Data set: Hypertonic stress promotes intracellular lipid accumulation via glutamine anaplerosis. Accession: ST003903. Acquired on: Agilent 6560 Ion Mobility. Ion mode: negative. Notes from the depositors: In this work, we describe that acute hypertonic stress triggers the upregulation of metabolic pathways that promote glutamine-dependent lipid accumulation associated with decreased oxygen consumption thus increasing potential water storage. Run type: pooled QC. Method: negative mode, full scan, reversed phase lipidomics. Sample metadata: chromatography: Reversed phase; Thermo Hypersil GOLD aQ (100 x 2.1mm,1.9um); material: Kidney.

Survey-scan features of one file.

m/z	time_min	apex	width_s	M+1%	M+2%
319.0018	0.30	9.5e3	12	-	-
319.0014	0.60	9.7e3	48	-	-
381.3371	0.65	1.2e4	12	30	-
241.0070	0.66	9.0e3	24	-	-
387.0130	0.68	8.0e3	49	-	-
254.9884	0.70	7.8e3	10	-	-
287.0009	0.73	8.3e3	7	-	-
242.9902	0.75	8.7e3	43	-	-
355.0142	0.83	9.5e3	41	-	-
281.0000	0.83	8.3e3	50	-	-
286.9939	0.83	7.8e3	10	-	-
286.9987	0.95	8.3e3	16	-	-
994.9361	1.00	8.6e3	22	-	-
301.0023	1.03	7.9e3	24	-	-
324.9990	1.03	7.7e3	23	-	-
181.9915	1.09	2.5e4	8	-	-
334.0768	1.09	1.4e4	6	-	-
319.0651	1.09	1.3e4	5	-	-
350.0713	1.09	1.2e4	5	-	-
335.0636	1.09	8.9e3	6	-	-
200.0562	1.11	1.8e4	6	-	-
110.0246	1.11	1.8e4	7	-	-
311.0486	1.11	1.3e4	5	-	-
133.0152	1.11	1.0e4	8	-	-
248.0545	1.11	1.0e4	5	-	-
125.0351	1.13	2.1e4	7	-	-
130.0871	1.13	1.6e4	7	-	-
151.0502	1.13	1.4e4	7	-	-
491.1595	1.13	1.3e4	6	30	-
232.0584	1.13	1.2e4	7	-	-
214.0486	1.13	1.1e4	7	-	-
198.0752	1.13	1.0e4	6	-	-
341.1158	1.13	9.1e3	5	-	-
271.0705	1.13	8.9e3	7	-	-
164.0385	1.14	1.7e4	7	-	-
118.0510	1.14	9.3e3	4	-	-
147.0450	1.16	2.2e4	6	-	-
172.1215	1.16	1.6e4	6	-	-
186.1135	1.16	1.1e4	8	-	-
355.0939	1.16	8.0e3	4	-	-
339.1003	1.18	1.3e4	7	-	-
189.0575	1.18	1.1e4	6	-	-
200.1290	1.18	9.6e3	8	-	-
203.0341	1.19	1.2e4	5	-	-
165.0206	1.19	1.2e4	14	-	-
115.0203	1.19	8.7e3	9	-	-
307.1753	1.19	8.0e3	6	-	-
159.0660	1.19	7.9e3	11	-	-
187.0419	1.21	2.4e4	7	-	-
173.0819	1.21	1.1e4	10	-	-
167.1073	1.23	2.0e4	8	-	-
211.0973	1.23	1.9e4	9	-	-
227.0919	1.23	1.4e4	7	-	-
171.1024	1.23	8.6e3	13	-	-
171.0658	1.23	8.1e3	6	-	-
201.1140	1.26	1.0e4	15	-	-
313.1650	1.28	1.3e4	9	-	-
215.1288	1.28	1.1e4	12	-	-
308.9998	1.28	9.7e3	33	-	-
276.9931	1.28	8.0e3	12	-	-
341.1615	1.29	1.5e4	9	22	-
239.1286	1.29	1.4e4	9	-	-
177.0553	1.29	9.7e3	11	-	-
369.2276	1.31	1.7e4	11	28	-
195.1386	1.33	2.2e4	7	-	-
204.9901	1.33	8.6e3	19	-	-
323.0107	1.34	1.3e4	30	-	-
241.0087	1.34	9.5e3	37	-	-
192.9904	1.34	8.2e3	34	-	-
341.0052	1.36	1.1e4	32	-	-
229.1442	1.36	7.8e3	20	-	-
355.0147	1.38	8.9e3	32	-	-
259.0010	1.39	1.2e4	36	-	-
291.0064	1.39	1.1e4	34	-	-
373.0108	1.39	9.8e3	33	-	-
269.0016	1.39	8.6e3	31	-	-
373.1869	1.39	8.3e3	13	-	-
315.1959	1.41	2.2e4	8	26	-
209.1542	1.41	1.7e4	9	-	-
420.2503	1.41	1.1e4	8	36	-
295.1546	1.41	1.0e4	10	-	-
271.2058	1.41	9.4e3	5	-	-
270.2071	1.41	9.3e3	7	-	-
243.1605	1.43	1.0e4	8	-	-
276.9963	1.43	9.9e3	31	-	-
273.0128	1.43	8.1e3	38	-	-
193.0870	1.43	8.0e3	9	-	-
401.0072	1.43	7.8e3	32	-	-
283.1106	1.44	2.4e4	6	16	-
351.2171	1.44	8.3e3	16	-	-
315.1377	1.46	1.6e4	7	-	-
194.9893	1.46	9.3e3	39	-	-
359.0024	1.46	7.7e3	30	-	-
207.1386	1.49	1.6e4	9	-	-
387.0173	1.49	8.1e3	21	-	-
276.9918	1.49	7.9e3	11	-	-
235.1701	1.51	1.1e4	7	-	-
162.9826	1.53	7.8e3	42	-	-
239.1284	1.56	1.4e4	11	-	-
478.3015	1.73	9.4e3	17	41	-
279.1961	1.81	1.0e4	14	22	-
130.9658	1.94	1.5e4	44	-	-
174.9555	2.02	1.4e4	40	-	-
180.9739	2.12	1.0e4	34	-	-
192.9904	2.85	8.6e3	72	-	-
224.9977	2.99	9.2e3	69	-	-
478.3013	3.02	1.1e4	23	33	-
254.9875	3.02	1.0e4	36	-	-
301.0047	3.02	9.6e3	19	-	-
321.0105	3.04	9.6e3	22	-	-
279.1960	3.05	1.0e4	36	24	-
257.0023	3.10	8.6e3	61	-	-
317.0048	3.10	8.0e3	21	-	-
241.0076	3.10	7.8e3	29	-	-
204.9902	3.14	1.0e4	69	-	-
280.9987	3.14	1.0e4	25	-	-
214.9947	3.14	8.5e3	65	-	-
266.9969	3.14	7.8e3	9	-	-
284.9988	3.15	1.1e4	58	-	-
289.0072	3.15	9.9e3	36	-	-
333.0089	3.15	9.4e3	158	-	-
327.0001	3.15	8.6e3	55	-	-
262.9935	3.17	1.0e4	16	-	-
230.9875	3.17	9.9e3	29	-	-
220.9847	3.17	8.0e3	55	-	-
522.3270	3.19	1.0e4	22	-	-
447.0164	3.20	9.9e3	55	-	-
299.0003	3.20	9.7e3	41	-	-
276.9922	3.20	9.0e3	8	-	-
343.0036	3.20	8.6e3	49	-	-
387.0140	3.22	1.1e4	64	-	-
264.9926	3.22	9.6e3	21	-	-
375.0062	3.22	9.0e3	12	-	-
303.0003	3.22	8.7e3	10	-	-
295.0009	3.22	8.5e3	44	-	-
241.0070	3.22	8.3e3	33	-	-
391.0041	3.24	1.4e4	52	-	-
415.0128	3.24	1.1e4	55	-	-
315.0065	3.24	8.7e3	24	-	-
244.9980	3.24	8.3e3	24	-	-
537.0238	3.24	8.1e3	16	-	-
347.0059	3.24	7.9e3	24	-	-
301.0024	3.25	1.1e4	46	-	-
266.9991	3.25	8.8e3	34	-	-
519.0207	3.27	1.2e4	45	-	-
311.0042	3.27	7.9e3	33	-	-
286.9971	3.30	1.2e4	31	-	-
242.9901	3.30	1.1e4	18	-	-
276.9946	3.30	1.1e4	58	-	-
252.9905	3.30	7.7e3	60	-	-
423.0089	3.32	1.4e4	48	-	-
495.0176	3.32	1.0e4	46	-	-
365.0108	3.32	1.0e4	37	-	-
331.0026	3.32	1.0e4	56	-	-
229.1440	3.32	9.3e3	26	-	-
401.0076	3.33	1.4e4	52	-	-
455.0137	3.33	1.4e4	48	-	-
339.0052	3.33	1.3e4	55	-	-
317.0011	3.33	1.0e4	21	-	-
369.0027	3.35	1.3e4	35	-	-
593.0299	3.35	1.0e4	19	-	-
321.0064	3.35	9.4e3	51	-	-
389.0068	3.37	1.1e4	48	-	-
439.0101	3.37	1.1e4	44	-	-
236.9963	3.37	1.1e4	54	-	-
399.0102	3.37	1.1e4	54	-	-
555.0203	3.37	1.0e4	47	-	-
431.0114	3.37	1.0e4	37	-	-
337.0042	3.37	8.9e3	21	-	-
557.0278	3.37	8.5e3	16	-	-
393.0115	3.37	8.3e3	31	-	-
305.0200	3.37	7.8e3	45	-	-
336.9989	3.38	1.1e4	23	-	-
559.0242	3.38	1.0e4	44	-	-
403.0107	3.38	1.0e4	52	-	-
304.9965	3.38	9.8e3	24	-	-
407.0065	3.38	9.2e3	41	-	-
497.0195	3.40	1.4e4	47	-	-
324.9991	3.40	1.0e4	49	-	-
375.0011	3.40	1.0e4	38	-	-
329.0025	3.40	9.5e3	18	-	-
571.0245	3.40	8.9e3	43	-	-
597.0238	3.42	1.2e4	32	-	-
381.0075	3.42	1.1e4	50	-	-
525.0197	3.42	1.1e4	28	-	-
367.0077	3.42	1.1e4	51	-	-
363.0069	3.42	1.0e4	54	-	-
347.0028	3.42	8.7e3	34	-	-
743.0442	3.42	7.9e3	6	-	-
435.0116	3.43	1.1e4	49	-	-
397.0111	3.43	1.1e4	49	-	-
379.0064	3.43	1.0e4	44	-	-
485.0146	3.43	1.0e4	42	-	-
441.0082	3.43	1.0e4	45	-	-
459.0143	3.43	9.5e3	49	-	-
297.0002	3.43	9.3e3	49	-	-
483.0149	3.45	1.3e4	49	-	-
583.0266	3.45	1.3e4	40	27	72
629.0283	3.45	1.3e4	35	30	-
421.0105	3.45	1.2e4	48	-	-
359.0005	3.45	1.2e4	54	-	-
353.0066	3.45	1.2e4	55	-	-
499.0165	3.45	1.1e4	46	-	-
533.0196	3.45	1.1e4	41	-	-
395.0093	3.45	1.0e4	49	-	-
335.0035	3.45	1.0e4	54	-	-
541.0224	3.45	1.0e4	41	-	-
461.0167	3.45	9.1e3	53	-	-
429.0129	3.45	9.1e3	56	-	-
805.0448	3.45	9.0e3	38	-	-
246.9999	3.45	8.9e3	63	-	-
393.0073	3.45	8.1e3	33	-	-
279.0027	3.45	7.8e3	49	-	-
323.0098	3.47	1.3e4	295	-	-
355.0124	3.47	1.3e4	63	-	-
579.0253	3.47	1.3e4	42	-	-
469.0182	3.47	1.2e4	49	-	-
515.0188	3.47	1.2e4	44	-	-
505.0156	3.47	1.2e4	41	-	-
437.0160	3.47	1.2e4	52	-	-
243.1598	3.47	1.1e4	13	-	-
453.0135	3.47	1.1e4	48	-	-
613.0271	3.47	1.1e4	37	-	-
577.0250	3.47	1.0e4	42	-	-
463.0149	3.47	1.0e4	49	-	-
419.0100	3.47	1.0e4	43	-	-
511.0217	3.47	1.0e4	44	-	-
481.0157	3.47	1.0e4	50	-	-
274.9970	3.47	1.0e4	56	-	-
599.0248	3.47	9.7e3	42	-	-
691.0348	3.47	9.3e3	40	-	-
771.0432	3.47	8.9e3	39	-	-
345.0063	3.47	8.9e3	54	-	-
685.0356	3.47	8.4e3	44	-	-
283.0016	3.47	7.8e3	39	-	-
601.0263	3.48	1.3e4	39	-	-
561.0257	3.48	1.2e4	41	-	-
473.0117	3.48	1.1e4	45	-	-
509.0194	3.48	1.1e4	42	-	-
451.0138	3.48	1.1e4	53	-	-
417.0112	3.48	1.1e4	50	-	-
431.0124	3.48	1.1e4	25	-	-
565.0243	3.48	1.1e4	43	-	-
521.0182	3.48	1.1e4	43	-	-
479.0192	3.48	1.1e4	48	-	-
625.0308	3.48	1.0e4	40	-	-
513.0204	3.48	1.0e4	43	-	-
501.0184	3.48	1.0e4	41	-	-
493.0197	3.48	9.9e3	40	-	-
665.0326	3.48	9.8e3	37	-	-
411.0106	3.48	9.8e3	51	-	-
621.0307	3.48	9.7e3	44	-	-
523.0144	3.48	9.5e3	13	-	-
591.0278	3.48	9.5e3	47	-	-
553.0222	3.48	9.3e3	41	-	-
607.0306	3.48	8.9e3	24	-	-
313.0035	3.48	8.6e3	43	-	-
273.0082	3.48	8.6e3	25	-	-
433.0119	3.50	1.3e4	54	-	-
597.0286	3.50	1.2e4	23	-	-
595.0254	3.50	1.1e4	38	-	-
475.0167	3.50	1.1e4	46	-	-
587.0237	3.50	1.1e4	38	-	-
657.0336	3.50	1.1e4	43	-	-
457.0126	3.50	1.0e4	46	-	-
651.0306	3.50	9.9e3	38	38	99
689.0352	3.50	9.9e3	44	-	-
361.0076	3.50	9.7e3	52	-	-
623.0303	3.50	9.7e3	40	-	-
605.0266	3.50	9.3e3	45	-	-
280.9964	3.50	8.9e3	10	-	-
302.9994	3.50	8.4e3	13	-	-
262.9937	3.50	8.2e3	5	-	-
537.0192	3.52	1.2e4	38	-	-
615.0275	3.52	1.0e4	38	-	-
513.0170	3.52	1.0e4	19	-	-
775.0420	3.52	9.8e3	38	-	-
491.0138	3.52	9.5e3	40	-	-
649.0304	3.52	9.4e3	43	-	-
697.0359	3.52	9.3e3	40	-	-
603.0268	3.52	9.1e3	34	-	-
711.0371	3.52	9.0e3	23	-	-
833.0477	3.52	7.7e3	42	-	-
569.0228	3.53	1.2e4	39	-	-
545.0223	3.53	1.1e4	43	-	-
641.0310	3.53	1.1e4	43	-	-
492.3170	3.53	1.1e4	14	-	-
593.0266	3.53	1.1e4	27	-	-
471.0131	3.53	1.1e4	42	-	-
563.0232	3.53	1.0e4	44	-	-
289.0068	3.53	9.6e3	243	-	-
687.0355	3.53	9.0e3	44	-	-
761.0414	3.53	8.8e3	39	-	-
723.0390	3.53	8.7e3	45	-	-
713.0353	3.53	8.6e3	38	-	-
755.0415	3.53	8.5e3	41	-	-
739.0398	3.53	8.4e3	44	-	-
667.0338	3.53	7.8e3	48	-	-
679.0328	3.55	1.1e4	39	-	-
264.9922	3.55	1.1e4	22	-	-
507.0169	3.55	1.0e4	40	-	-
709.0353	3.55	9.9e3	40	-	-
567.0221	3.55	9.5e3	42	-	-
727.0364	3.55	8.8e3	41	-	-
783.0434	3.55	8.4e3	41	48	-
467.0140	3.57	1.3e4	44	-	-
357.0018	3.57	1.3e4	52	-	-
529.0220	3.57	1.2e4	44	-	-
633.0302	3.57	1.2e4	36	-	-
503.0166	3.57	1.2e4	42	-	-
371.0080	3.57	1.0e4	57	-	-
369.0060	3.57	1.0e4	9	-	-
695.0342	3.57	1.0e4	30	32	-
377.0053	3.57	9.9e3	31	-	-
443.0129	3.57	9.7e3	52	-	-
385.0091	3.57	9.6e3	58	-	-
681.0341	3.57	9.4e3	42	-	-
735.0407	3.57	8.8e3	43	-	-
801.0462	3.57	8.1e3	44	-	-
547.0225	3.58	1.3e4	42	-	-
549.0201	3.58	1.1e4	43	-	-
711.0341	3.58	1.0e4	20	-	-
523.0194	3.58	1.0e4	45	-	-
655.0331	3.58	1.0e4	39	-	-
647.0303	3.58	9.9e3	39	-	-
663.0298	3.58	9.7e3	35	-	-
535.0192	3.58	9.4e3	46	-	-
427.0128	3.58	9.3e3	55	-	-
703.0374	3.58	8.8e3	40	-	-
811.0464	3.58	8.4e3	37	-	-
787.0438	3.58	8.3e3	42	-	-
717.0387	3.58	8.1e3	41	46	-
699.0358	3.60	1.0e4	41	-	-
617.0260	3.60	9.5e3	30	-	-
573.0242	3.60	9.1e3	47	-	-
807.0450	3.60	9.0e3	39	-	-
791.0429	3.60	8.6e3	38	-	-
769.0433	3.60	8.5e3	40	-	-
763.0401	3.60	8.2e3	40	-	-
673.0342	3.62	1.0e4	41	-	-
286.9977	3.62	9.9e3	22	-	-
707.0372	3.62	9.8e3	37	-	-
751.0411	3.62	9.2e3	44	-	-
425.0110	3.62	8.6e3	51	-	-
759.0397	3.62	8.4e3	42	-	-
797.0462	3.62	8.3e3	38	-	-
823.0466	3.62	7.8e3	42	-	-
825.0467	3.62	7.8e3	38	-	-
257.1750	3.63	1.1e4	12	-	-
413.0089	3.63	1.1e4	37	-	-
619.0271	3.63	1.0e4	38	-	-
517.0184	3.63	1.0e4	44	-	-
719.0388	3.63	9.2e3	38	-	-
575.0258	3.63	9.2e3	48	-	-
539.0214	3.63	9.2e3	48	-	-
359.0032	3.63	9.1e3	14	-	-
721.0392	3.63	8.5e3	43	-	-
627.0296	3.65	1.1e4	41	-	-
693.0350	3.65	1.1e4	37	-	-
635.0291	3.67	1.0e4	38	-	-
309.1736	3.67	1.0e4	11	-	-
409.0068	3.67	8.9e3	52	-	-
745.0393	3.67	8.2e3	40	-	-
295.2273	3.68	1.6e4	15	-	-
543.0240	3.68	1.0e4	33	-	-
593.2734	3.68	9.4e3	12	-	-
793.0437	3.68	8.5e3	41	-	-
489.0152	3.70	9.6e3	47	-	-
254.9906	3.70	9.0e3	5	-	-
329.0042	3.72	8.4e3	18	-	-
785.0446	3.72	8.0e3	43	-	-
317.0051	3.72	7.9e3	4	-	-
819.0463	3.72	7.8e3	38	-	-
695.0372	3.75	8.3e3	13	-	-
194.0823	3.77	1.2e4	6	-	-
586.3150	3.77	9.9e3	18	-	-
353.1997	3.78	7.8e3	10	-	-
271.1913	3.80	1.4e4	11	-	-
113.0606	3.80	1.1e4	54	-	-
929.6483	3.85	8.5e3	19	53	-
421.2259	3.87	2.0e4	11	24	-
959.5962	3.87	1.2e4	10	57	-
231.0871	3.87	9.6e3	18	-	-
174.9558	3.88	1.3e4	22	-	-
620.3998	3.90	8.4e3	15	-	-
161.0454	3.92	1.9e4	15	-	-
556.3291	3.92	1.2e4	15	-	-
162.9829	3.92	1.2e4	31	-	-
241.0081	3.92	1.1e4	71	-	-
215.0921	3.92	9.7e3	22	-	-
176.9978	3.93	1.4e4	28	-	-
1382.9974	3.93	1.2e4	10	80	40
618.3854	3.93	1.1e4	13	41	-
481.2570	3.95	1.7e4	13	27	-
159.0661	3.96	1.2e4	16	-	-
606.3853	3.96	9.9e3	14	48	-
273.0140	3.96	9.3e3	55	-	-
245.1027	3.96	9.0e3	18	-	-
187.0609	3.96	7.9e3	17	-	-
145.0503	3.98	2.1e4	15	-	-
